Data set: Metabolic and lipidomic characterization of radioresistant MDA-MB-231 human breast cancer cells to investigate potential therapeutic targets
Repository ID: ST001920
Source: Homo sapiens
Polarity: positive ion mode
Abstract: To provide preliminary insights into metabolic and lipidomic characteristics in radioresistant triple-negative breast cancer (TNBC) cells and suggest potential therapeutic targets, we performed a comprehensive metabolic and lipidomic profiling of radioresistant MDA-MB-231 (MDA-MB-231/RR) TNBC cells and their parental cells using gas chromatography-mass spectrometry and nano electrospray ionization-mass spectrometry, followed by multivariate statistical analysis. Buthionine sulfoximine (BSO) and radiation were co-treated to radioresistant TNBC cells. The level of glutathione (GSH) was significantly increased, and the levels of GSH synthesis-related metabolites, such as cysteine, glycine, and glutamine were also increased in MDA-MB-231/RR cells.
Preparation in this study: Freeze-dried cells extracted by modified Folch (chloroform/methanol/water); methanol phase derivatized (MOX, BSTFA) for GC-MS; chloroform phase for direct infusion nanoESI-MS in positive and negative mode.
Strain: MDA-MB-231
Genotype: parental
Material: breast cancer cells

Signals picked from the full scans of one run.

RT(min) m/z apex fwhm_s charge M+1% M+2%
1.34 577.8 2.0e4 3 - - -
1.34 1170.7 1.9e4 1 - - -
1.34 577.0 1.8e4 2 - - -
1.34 582.9 1.6e4 5 - - -
1.34 531.9 2.1e4 2 - - -
1.34 1014.6 2.1e4 2 1 56 -
1.34 768.8 1.9e4 2 - - -
1.34 591.9 1.8e4 5 - - -
1.34 812.0 1.7e4 3 - - -
1.34 1055.5 1.7e4 4 - - -
1.34 1069.8 1.6e4 5 - - -
1.34 692.5 1.6e4 3 - - -
1.34 775.2 2.6e4 3 - - -
1.34 1045.5 2.2e4 2 - - -
1.34 795.5 2.0e4 7 - - -
1.34 807.0 1.9e4 3 - - -
1.34 851.1 1.7e4 1 - - -
1.34 595.2 3.2e4 5 - - -
1.34 592.9 2.9e4 11 - - -
1.34 820.5 2.7e4 2 1 50 -
1.34 783.3 2.3e4 3 - - -
1.34 776.2 2.1e4 11 - - -
1.34 759.8 2.1e4 2 - - -
1.34 823.5 1.8e4 7 - - -
1.34 792.3 1.7e4 5 - - -
1.34 809.5 1.7e4 10 - - -
1.34 1042.1 1.6e4 5 - - -
1.34 613.2 2.3e4 5 - - -
1.34 758.1 2.2e4 2 - - -
1.34 1036.4 2.1e4 2 - - -
1.34 612.7 2.0e4 4 - - -
1.34 616.8 1.9e4 15 - - -
1.34 616.7 1.7e4 1 - - -
1.34 677.0 1.6e4 3 - - -
1.34 707.3 1.6e4 1 - - -
1.35 1168.3 1.9e4 5 - - -
1.35 777.2 1.8e4 6 - - -
1.35 832.5 1.8e4 4 - - -
1.35 719.5 1.7e4 6 - - -
1.35 1055.9 1.7e4 4 - - -
1.35 580.7 1.6e4 4 - - -
1.35 832.5 2.6e4 14 - - -
1.35 614.7 2.3e4 6 1 62 -
1.35 822.6 2.2e4 14 - - -
1.35 626.5 2.1e4 7 - - -
1.35 1010.0 1.9e4 1 - - -
1.35 834.6 1.9e4 4 - - -
1.35 792.5 1.9e4 8 - - -
1.35 792.8 1.8e4 5 - - -
1.35 1064.8 1.6e4 1 - - -
1.35 755.6 1.6e4 1 - - -
1.35 703.5 2.0e4 4 - - -
1.35 810.9 1.9e4 3 - - -
1.35 707.5 1.9e4 2 - - -
1.35 791.0 1.8e4 8 - - -
1.35 613.9 1.6e4 1 - - -
1.35 688.1 1.6e4 3 - - -
1.35 628.6 1.6e4 1 - - -
1.35 1039.2 1.6e4 3 - - -
1.35 768.3 2.3e4 5 - - -
1.35 766.5 2.1e4 3 - - -
1.35 763.5 1.9e4 6 - - -
1.35 584.4 1.8e4 2 - - -
1.35 762.9 1.6e4 1 - - -
1.35 1085.0 1.6e4 2 - - -
1.35 826.3 1.6e4 7 - - -
1.35 774.8 2.2e4 19 - - -
1.35 1169.4 2.1e4 2 1 55 -
1.35 835.1 2.0e4 3 - - -
1.35 704.5 1.9e4 9 - - -
1.35 1042.7 1.7e4 10 - - -
1.35 813.1 1.6e4 2 - - -
1.35 774.1 1.6e4 2 - - -
1.36 800.0 3.1e4 2 - - -
1.36 1009.2 2.9e4 7 - - -
1.36 532.1 2.8e4 6 1 49 -
1.36 609.4 2.7e4 8 - - -
1.36 721.4 2.5e4 5 - - -
1.36 1036.1 2.4e4 4 - - -
1.36 822.4 2.0e4 5 1 83 -
1.36 616.3 1.7e4 8 - - -
1.36 745.3 1.6e4 1 - - -
1.36 816.7 2.7e4 12 - - -
1.36 563.1 2.4e4 6 - - -
1.36 747.6 2.3e4 3 - - -
1.36 595.9 1.9e4 4 - - -
1.36 522.8 1.8e4 5 - - -
1.36 704.8 1.7e4 4 - - -
1.36 811.7 1.7e4 1 - - -
1.36 1056.1 1.6e4 3 1 93 -
1.36 564.5 1.6e4 1 - - -
1.36 612.9 2.8e4 8 - - -
1.36 823.4 2.7e4 3 - - -
1.36 1070.9 1.6e4 3 1 103 -
1.36 685.2 1.6e4 5 - - -
1.36 895.0 1.6e4 3 - - -
1.36 812.4 1.8e4 6 - - -
1.36 791.1 1.6e4 1 - - -
1.36 591.4 1.6e4 1 - - -
1.36 706.5 2.4e4 12 - - -
1.36 718.4 2.1e4 1 - - -
1.36 595.7 2.1e4 1 1 62 -
1.36 590.9 2.0e4 8 - - -
1.36 623.9 1.7e4 6 - - -
1.36 504.6 1.6e4 2 - - -
1.37 578.7 3.0e4 3 - - -
1.37 762.7 2.6e4 5 - - -
1.37 798.8 2.3e4 6 - - -
1.37 744.7 2.1e4 2 - - -
1.37 792.3 1.8e4 8 - - -
1.37 830.6 1.6e4 2 - - -
1.37 821.4 2.6e4 3 - - -
1.37 824.1 2.2e4 9 1 55 -
1.37 611.8 2.2e4 3 - - -
1.37 811.6 2.1e4 8 - - -
1.37 772.7 2.0e4 6 - - -
1.37 640.9 1.8e4 19 - - -
1.37 733.1 2.1e4 2 - - -
1.37 780.6 1.7e4 3 1 68 -
1.37 614.2 1.6e4 1 - - -
1.37 813.4 1.6e4 13 - - -
1.37 822.6 2.3e4 13 - - -
1.37 591.6 1.9e4 5 - - -
1.37 1034.7 1.8e4 1 - - -
1.37 772.9 1.7e4 2 - - -
1.37 720.1 2.6e4 2 - - -
1.37 626.9 2.3e4 11 - - -
1.37 640.8 2.1e4 7 - - -
1.37 564.2 1.7e4 8 - - -
1.37 1088.6 1.6e4 2 - - -
1.38 578.3 3.1e4 4 - - -
1.38 785.6 2.7e4 7 - - -
1.38 895.5 2.4e4 5 - - -
1.38 625.0 2.3e4 3 - - -
1.38 685.0 1.8e4 4 - - -
1.38 1043.0 1.7e4 10 - - -
1.38 594.5 3.0e4 3 - - -
1.38 895.9 2.8e4 5 - - -
1.38 820.6 2.8e4 3 - - -
1.38 1035.1 2.1e4 17 - - -
1.38 1037.3 1.7e4 6 - - -
1.38 811.2 1.7e4 4 - - -
1.38 812.5 1.7e4 10 - - -
1.38 576.7 2.2e4 9 - - -
1.38 805.4 2.2e4 4 - - -
1.38 626.1 1.9e4 12 - - -
1.38 1043.6 1.8e4 2 - - -
1.38 575.9 1.7e4 8 - - -
1.38 1017.1 1.6e4 1 - - -
1.38 789.7 2.7e4 7 - - -
1.38 985.4 2.6e4 1 1 67 -
1.38 821.0 2.1e4 1 - - -
1.38 1072.2 1.9e4 3 - - -
1.38 614.0 1.6e4 10 - - -
1.38 522.3 1.6e4 6 - - -
1.38 617.1 1.6e4 5 - - -
1.38 782.3 2.4e4 1 - - -
1.38 794.6 2.1e4 9 - - -
1.38 721.8 2.1e4 2 - - -
1.38 747.3 2.1e4 3 - - -
1.38 607.2 1.9e4 15 - - -
1.38 795.7 1.8e4 18 - - -
1.38 747.6 1.7e4 3 - - -
1.38 769.5 1.7e4 3 - - -
1.38 641.5 1.6e4 1 - - -
1.39 818.2 2.9e4 1 - - -
1.39 591.0 2.7e4 6 - - -
1.39 808.5 2.2e4 5 - - -
1.39 811.4 1.8e4 6 - - -
1.39 703.2 1.6e4 7 - - -
1.39 1071.3 2.2e4 5 - - -
1.39 850.4 1.8e4 1 - - -
1.39 631.0 1.8e4 14 - - -
1.39 844.2 1.7e4 2 - - -
1.39 685.4 1.6e4 3 - - -
1.39 782.7 2.9e4 2 - - -
1.39 824.5 2.4e4 6 1 63 -
1.39 704.5 2.2e4 5 - - -
1.39 1168.3 2.0e4 5 1 55 -
1.39 810.5 2.0e4 12 - - -
1.39 769.4 1.7e4 4 - - -
1.39 617.0 1.7e4 3 - - -
1.39 640.0 1.6e4 1 - - -
1.39 680.3 1.6e4 5 - - -
1.39 592.6 2.9e4 2 - - -
1.39 762.4 2.8e4 9 - - -
1.39 748.5 2.1e4 8 - - -
1.39 809.6 1.8e4 5 - - -
1.39 1045.0 1.8e4 4 - - -
1.39 757.7 1.7e4 2 - - -
1.39 583.0 1.7e4 3 - - -
1.39 614.6 1.6e4 3 - - -
1.39 600.0 1.6e4 3 - - -
1.39 815.4 2.6e4 5 - - -
1.39 815.8 2.3e4 9 - - -
1.39 808.8 2.1e4 4 - - -
1.39 775.6 2.1e4 5 - - -
1.39 832.0 1.7e4 3 - - -
1.39 1086.8 1.6e4 5 1 89 -
1.40 817.4 3.0e4 16 - - -
1.40 576.7 2.6e4 7 - - -
1.40 814.7 2.4e4 10 - - -
1.40 625.0 2.3e4 3 - - -
1.40 807.6 1.8e4 3 - - -
1.40 1055.3 1.7e4 1 - - -
1.40 643.0 1.7e4 6 - - -
1.40 797.5 1.7e4 5 - - -
1.40 622.6 1.7e4 5 - - -
1.40 681.0 1.6e4 2 - - -
1.40 799.2 2.4e4 7 - - -
1.40 579.1 2.4e4 4 - - -
1.40 1008.7 2.1e4 5 1 96 -
1.40 896.0 2.0e4 5 - - -
1.40 624.0 1.8e4 7 - - -
1.40 684.1 1.8e4 8 - - -
1.40 894.9 1.7e4 9 - - -
1.40 687.2 1.6e4 5 - - -
1.40 747.5 2.4e4 3 - - -
1.40 612.0 2.4e4 11 - - -
1.40 812.7 2.0e4 4 - - -
1.40 1036.9 1.8e4 4 - - -
1.40 811.0 1.8e4 5 - - -
1.40 624.5 1.8e4 2 - - -
1.40 795.8 1.7e4 1 - - -
1.41 718.7 2.4e4 2 - - -
1.41 776.4 1.9e4 10 - - -
1.41 606.9 1.9e4 5 - - -
1.41 590.5 1.9e4 7 - - -
1.41 798.2 1.8e4 4 - - -
1.41 608.9 3.2e4 6 - - -
1.41 608.7 2.6e4 2 - - -
1.41 1044.0 2.2e4 3 - - -
1.41 577.5 1.8e4 8 - - -
1.41 1038.9 1.7e4 7 - - -
1.41 773.5 1.6e4 4 - - -
1.41 616.0 1.6e4 6 - - -
1.41 704.8 1.6e4 2 - - -
1.41 950.8 1.6e4 2 - - -
1.41 719.9 2.4e4 3 - - -
1.41 790.9 2.0e4 7 - - -
1.41 684.1 1.9e4 6 - - -
1.41 615.2 1.8e4 1 - - -
1.41 1027.0 1.6e4 1 1 86 -
1.41 686.0 1.6e4 13 - - -
1.41 624.5 2.2e4 6 - - -
1.41 735.6 2.2e4 5 - - -
1.41 805.5 2.1e4 4 - - -
1.41 607.7 2.0e4 1 - - -
1.41 895.3 1.9e4 7 - - -
1.41 833.3 2.3e4 6 - - -
1.41 824.6 2.1e4 17 - - -
1.41 1037.0 1.9e4 12 - - -
1.41 627.7 1.8e4 9 - - -
1.41 821.5 1.8e4 4 - - -
1.41 730.5 1.7e4 7 - - -
1.41 773.0 1.6e4 1 - - -
1.41 986.9 1.6e4 2 - - -
1.42 719.7 2.4e4 7 - - -
1.42 834.5 2.0e4 11 - - -
1.42 1041.3 1.8e4 4 - - -
1.42 598.9 1.6e4 7 - - -
1.42 830.8 1.6e4 4 - - -
1.42 1043.6 2.6e4 2 - - -
1.42 775.0 2.5e4 4 - - -
1.42 644.1 2.0e4 1 - - -
1.42 776.6 2.0e4 2 - - -
1.42 832.1 2.0e4 3 - - -
1.42 1072.7 1.8e4 1 - - -
1.42 806.4 2.2e4 3 1 45 -
1.42 780.5 2.0e4 3 - - -
1.42 834.3 1.9e4 4 - - -
1.42 1008.4 1.6e4 3 - - -
1.42 768.5 2.6e4 10 1 76 -
1.42 1043.3 2.3e4 3 - - -
1.42 613.1 2.1e4 3 - - -
1.42 824.7 2.0e4 16 - - -
1.42 1072.3 1.9e4 10 - - -
1.42 828.6 1.9e4 4 - - -
1.42 581.0 1.8e4 6 - - -
1.42 584.8 1.7e4 4 - - -
1.42 841.0 1.6e4 4 - - -
1.42 1033.0 1.6e4 1 - - -
1.42 563.2 3.0e4 5 - - -
1.42 585.4 2.0e4 2 - - -
1.42 577.3 2.0e4 7 - - -
1.42 642.4 1.8e4 1 - - -
1.43 782.5 2.9e4 2 - - -
1.43 579.7 2.4e4 10 - - -
1.43 986.2 2.2e4 5 - - -
1.43 806.0 2.2e4 5 - - -
1.43 792.6 2.1e4 6 - - -
1.43 810.7 2.1e4 4 - - -
1.43 613.1 1.9e4 2 - - -
1.43 639.2 1.8e4 6 - - -
1.43 840.1 1.6e4 3 - - -
1.43 819.8 3.1e4 2 - - -
1.43 731.8 1.6e4 3 - - -
1.43 896.7 2.5e4 5 - - -
1.43 704.4 2.1e4 5 - - -
1.43 680.0 1.9e4 9 - - -
1.43 1042.0 1.7e4 4 - - -
1.43 480.6 1.7e4 6 - - -
1.43 986.4 1.6e4 1 - - -
1.43 734.7 2.9e4 2 - - -
1.43 532.2 2.9e4 7 - - -
1.43 1034.5 2.3e4 2 - - -
1.43 832.7 2.1e4 4 - - -
1.43 763.3 1.7e4 7 - - -
1.43 750.5 1.6e4 2 - - -
1.43 796.5 2.1e4 13 1 77 -
1.43 772.4 1.9e4 3 1 76 -
1.43 806.4 1.8e4 4 - - -
1.43 1056.0 1.7e4 12 - - -
1.43 813.0 1.7e4 8 - - -
1.43 718.1 1.7e4 3 - - -
1.43 1055.4 1.7e4 2 - - -
1.43 1039.2 1.6e4 8 - - -
1.43 754.6 1.6e4 2 - - -
1.44 703.7 2.1e4 3 - - -
1.44 623.1 1.8e4 8 - - -
1.44 838.6 1.8e4 7 - - -
1.44 1169.5 1.8e4 5 - - -
1.44 810.5 2.8e4 6 - - -
1.44 833.2 2.1e4 4 - - -
1.44 844.2 1.8e4 2 - - -
1.44 777.2 1.8e4 6 - - -
1.44 706.2 1.7e4 2 - - -
1.44 759.1 3.1e4 5 - - -
1.44 578.4 2.9e4 7 - - -
1.44 612.9 2.2e4 2 - - -
1.44 627.2 2.1e4 2 - - -
1.44 945.2 1.8e4 3 - - -
1.44 1014.3 2.4e4 9 - - -
1.44 815.5 2.2e4 7 - - -
1.44 1033.4 1.8e4 4 - - -
1.44 1027.0 1.8e4 4 - - -
1.44 842.9 1.7e4 2 1 60 -
1.45 782.5 2.9e4 3 - - -
1.45 607.7 2.2e4 10 - - -
1.45 749.3 1.8e4 2 - - -
1.45 1040.9 1.7e4 2 - - -
1.45 774.0 1.6e4 5 - - -
1.45 611.3 2.8e4 2 - - -
1.45 758.1 2.7e4 2 - - -
1.45 748.6 2.1e4 7 - - -
1.45 1082.3 1.8e4 4 - - -
1.45 643.0 1.8e4 1 - - -
1.45 766.5 1.7e4 1 - - -
1.45 827.2 1.6e4 1 - - -
1.45 772.6 1.8e4 8 - - -
1.45 706.7 1.8e4 2 - - -
1.45 782.2 1.8e4 2 - - -
1.45 840.5 1.6e4 2 - - -
1.45 985.5 3.2e4 2 - - -
1.45 746.8 2.6e4 1 - - -
1.45 625.0 2.3e4 10 - - -
1.45 719.1 1.8e4 3 - - -
1.45 1032.7 1.7e4 2 - - -
1.45 580.0 1.7e4 7 - - -
1.45 831.7 1.7e4 3 - - -
1.45 808.5 2.6e4 9 - - -
1.45 585.2 2.3e4 10 - - -
1.45 576.1 2.3e4 2 - - -
1.45 794.4 2.2e4 9 - - -
1.45 613.4 1.8e4 3 - - -
1.45 615.3 1.8e4 1 - - -
1.45 825.3 1.8e4 4 - - -
1.45 598.5 1.6e4 6 - - -
1.46 805.1 2.4e4 5 - - -
1.46 744.5 2.1e4 4 - - -
1.46 1069.7 1.7e4 5 - - -
1.46 690.3 1.7e4 4 1 55 -
1.46 591.9 1.7e4 1 - - -
1.46 607.4 1.6e4 1 - - -
1.46 625.3 2.2e4 7 - - -
1.46 596.4 1.9e4 5 - - -
1.46 835.0 1.8e4 2 - - -
1.46 985.7 1.7e4 1 - - -
1.46 616.9 1.6e4 13 - - -
1.46 627.0 2.5e4 9 - - -
1.46 615.0 2.3e4 9 1 62 -
1.46 721.4 2.0e4 8 - - -
1.46 834.4 1.9e4 4 - - -
1.46 596.1 1.8e4 5 - - -
1.46 705.6 1.8e4 7 - - -
1.46 1025.9 1.7e4 1 - - -
1.46 640.2 1.6e4 5 - - -
1.46 734.1 2.0e4 1 - - -
1.46 842.0 1.7e4 1 - - -
1.46 657.5 1.6e4 1 - - -
1.46 798.4 2.3e4 6 - - -
1.46 809.1 2.3e4 9 - - -
1.46 719.9 2.3e4 5 - - -
1.46 984.9 2.0e4 4 - - -
1.46 639.5 1.7e4 4 - - -
1.47 758.0 2.0e4 2 - - -
1.47 631.2 1.9e4 3 - - -
1.47 1037.4 1.8e4 4 - - -
1.47 731.5 1.6e4 1 - - -
1.47 730.5 1.6e4 6 - - -
